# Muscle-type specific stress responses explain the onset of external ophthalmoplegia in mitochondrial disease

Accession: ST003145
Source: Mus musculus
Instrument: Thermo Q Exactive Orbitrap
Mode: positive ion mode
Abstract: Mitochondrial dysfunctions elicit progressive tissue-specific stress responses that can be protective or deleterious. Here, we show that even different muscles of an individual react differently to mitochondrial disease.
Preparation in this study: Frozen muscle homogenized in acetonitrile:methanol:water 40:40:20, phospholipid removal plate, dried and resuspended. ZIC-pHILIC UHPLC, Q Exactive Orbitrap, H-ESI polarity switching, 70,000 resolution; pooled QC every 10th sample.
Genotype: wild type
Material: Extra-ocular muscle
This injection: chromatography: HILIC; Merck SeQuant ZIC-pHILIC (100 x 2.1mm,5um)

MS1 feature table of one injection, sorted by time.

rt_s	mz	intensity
146	247.154	6.9e5
146	257.267	6.7e5
146	349.262	6.6e5
146	229.107	6.6e5
146	618.601	6.4e5
146	251.164	6.3e5
146	242.211	6.2e5
146	237.149	6.1e5
146	265.196	6.0e5
146	343.133	5.8e5
146	149.133	5.8e5
146	332.207	5.7e5
146	338.233	5.5e5
146	235.169	5.5e5
146	275.200	5.4e5
146	301.249	5.0e5
146	480.353	5.0e5
146	257.138	4.9e5
146	261.170	4.6e5
146	266.196	4.5e5
146	425.221	4.2e5
146	191.107	4.0e5
146	285.170	3.7e5
147	302.233	2.0e6
147	250.180	1.9e6
147	293.197	1.8e6
147	351.277	1.8e6
147	330.219	1.8e6
147	258.207	1.4e6
147	225.149	1.2e6
147	252.181	1.1e6
147	304.212	7.8e5
147	163.112	7.6e5
147	271.154	7.1e5
147	353.232	6.7e5
147	300.217	6.3e5
147	323.241	5.9e5
147	363.165	5.8e5
147	217.143	5.4e5
147	334.186	5.4e5
147	262.201	5.3e5
147	236.165	5.2e5
147	270.206	4.9e5
147	207.138	4.7e5
147	352.243	4.4e5
147	256.227	4.2e5
148	181.122	2.1e6
148	101.060	8.8e5
148	254.248	8.6e5
148	340.233	7.4e5
148	237.185	7.3e5
148	294.191	7.3e5
148	234.170	7.0e5
148	286.201	5.7e5
149	229.143	1.6e6
149	252.159	1.1e6
149	239.128	9.4e5
149	231.159	6.1e5
149	223.133	6.1e5
149	386.204	5.1e5
150	215.164	8.0e5
150	149.096	5.3e5
150	177.127	4.3e5
150	125.096	4.1e5
150	245.231	4.1e5
151	278.152	1.8e6
151	230.139	1.4e6
151	197.154	1.0e6
151	564.359	1.0e6
151	201.149	9.8e5
151	193.159	7.4e5
151	135.117	6.3e5
151	203.128	5.4e5
151	332.170	5.2e5
151	240.196	5.2e5
151	349.186	4.7e5
151	418.280	3.8e5
153	213.112	1.8e6
153	508.239	1.8e6
153	238.165	1.6e6
153	211.133	1.6e6
153	249.148	1.5e6
153	248.149	1.5e6
153	366.213	1.2e6
153	183.138	1.1e6
153	207.159	1.1e6
153	267.159	9.8e5
153	245.138	8.3e5
153	568.340	7.5e5
153	249.170	7.0e5
153	222.149	6.5e5
153	339.264	4.6e5
153	520.275	4.2e5
153	464.313	4.1e5
154	188.164	2.0e6
154	214.180	1.8e6
154	480.309	1.7e6
154	211.169	1.5e6
154	209.154	1.5e6
154	520.333	1.5e6
